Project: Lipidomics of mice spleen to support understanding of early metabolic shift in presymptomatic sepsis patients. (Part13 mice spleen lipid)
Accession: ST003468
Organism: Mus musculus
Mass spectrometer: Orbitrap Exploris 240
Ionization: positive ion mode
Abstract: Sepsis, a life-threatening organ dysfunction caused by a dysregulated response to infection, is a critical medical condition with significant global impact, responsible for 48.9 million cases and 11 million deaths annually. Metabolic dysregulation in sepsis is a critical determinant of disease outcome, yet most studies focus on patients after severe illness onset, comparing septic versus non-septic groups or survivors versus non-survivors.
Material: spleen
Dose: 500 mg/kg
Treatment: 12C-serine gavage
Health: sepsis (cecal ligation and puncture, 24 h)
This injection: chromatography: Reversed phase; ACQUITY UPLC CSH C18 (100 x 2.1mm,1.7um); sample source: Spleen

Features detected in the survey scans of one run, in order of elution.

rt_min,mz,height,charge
0.55,241.215,1.6e6,-
0.55,256.850,1.5e6,-
0.55,235.185,1.4e6,-
0.55,441.332,1.3e6,1
0.55,265.196,6.6e5,-
0.55,406.785,5.9e5,-
0.55,315.204,5.7e5,-
0.56,652.412,1.2e6,1
0.56,469.363,1.0e6,1
0.56,293.191,8.6e5,-
0.56,629.401,8.5e5,-
0.56,204.123,8.0e5,-
0.56,696.438,6.6e5,1
0.56,241.204,3.8e5,-
0.56,467.300,3.0e5,-
0.56,348.722,2.2e5,-
0.57,476.306,2.1e6,1
0.57,520.333,2.0e6,-
0.57,564.359,1.7e6,1
0.57,585.375,1.5e6,-
0.57,349.183,1.4e6,-
0.57,608.385,1.4e6,1
0.57,216.196,1.3e6,-
0.57,246.206,1.0e6,-
0.57,463.801,5.5e5,-
0.57,643.416,4.2e5,-
0.57,376.775,3.9e5,-
0.58,244.191,1.4e6,-
0.58,360.238,1.4e6,-
0.58,328.233,1.3e6,-
0.58,371.227,1.3e6,-
0.58,217.106,1.0e6,-
0.58,467.348,1.0e6,-
0.58,264.206,7.7e5,-
0.58,504.348,6.0e5,2
0.58,404.264,5.7e5,-
0.58,456.793,5.6e5,2
0.58,322.211,4.7e5,-
0.58,286.201,3.5e5,-
0.58,258.170,3.4e5,-
0.59,351.243,1.8e6,3
0.59,248.222,1.7e6,-
0.59,278.186,1.6e6,-
0.59,555.364,1.5e6,-
0.59,474.270,1.4e6,-
0.59,434.780,1.4e6,2
0.59,258.206,1.2e6,-
0.59,330.227,9.7e5,-
0.59,469.327,9.3e5,-
0.59,358.244,8.9e5,-
0.59,372.220,6.4e5,-
0.59,372.259,6.0e5,-
0.59,253.228,4.4e5,-
0.59,284.207,4.0e5,-
0.59,336.568,3.4e5,-
0.59,227.448,2.8e5,-
0.61,347.204,1.8e6,-
0.61,213.139,1.4e6,-
0.61,419.775,1.4e6,-
0.61,325.222,1.1e6,-
0.61,567.364,7.4e5,-
0.61,513.809,7.3e5,-
0.61,757.449,5.4e5,-
0.61,292.201,4.5e5,-
0.61,304.896,2.3e5,-
0.61,528.410,2.2e5,-
0.62,414.337,1.5e6,1
0.62,743.432,1.3e6,1
0.62,329.064,1.2e6,-
0.62,655.900,8.4e5,-
0.62,330.191,8.1e5,-
0.62,576.369,7.4e5,2
0.62,383.264,5.1e5,-
0.62,598.380,4.6e5,-
0.62,216.123,4.1e5,-
0.62,443.293,4.0e5,-
0.62,739.971,3.8e5,-
0.62,313.089,3.4e5,-
0.62,314.233,3.0e5,-
0.62,241.093,2.6e5,-
0.62,529.311,2.5e5,-
0.63,471.307,1.5e6,-
0.63,236.024,1.3e6,-
0.63,796.532,1.1e6,1
0.63,414.248,9.4e5,-
0.63,298.201,8.0e5,-
0.63,430.961,6.1e5,-
0.63,334.729,3.8e5,-
0.63,342.264,2.6e5,-
0.64,389.255,2.0e6,-
0.64,327.067,1.4e6,-
0.64,1165.747,1.1e6,1
0.64,668.954,7.9e5,-
0.64,857.465,7.6e5,-
0.64,389.923,6.2e5,-
0.64,462.242,6.1e5,-
0.64,203.118,5.3e5,-
0.64,796.986,5.1e5,2
0.64,319.165,4.1e5,-
0.64,226.081,3.8e5,-
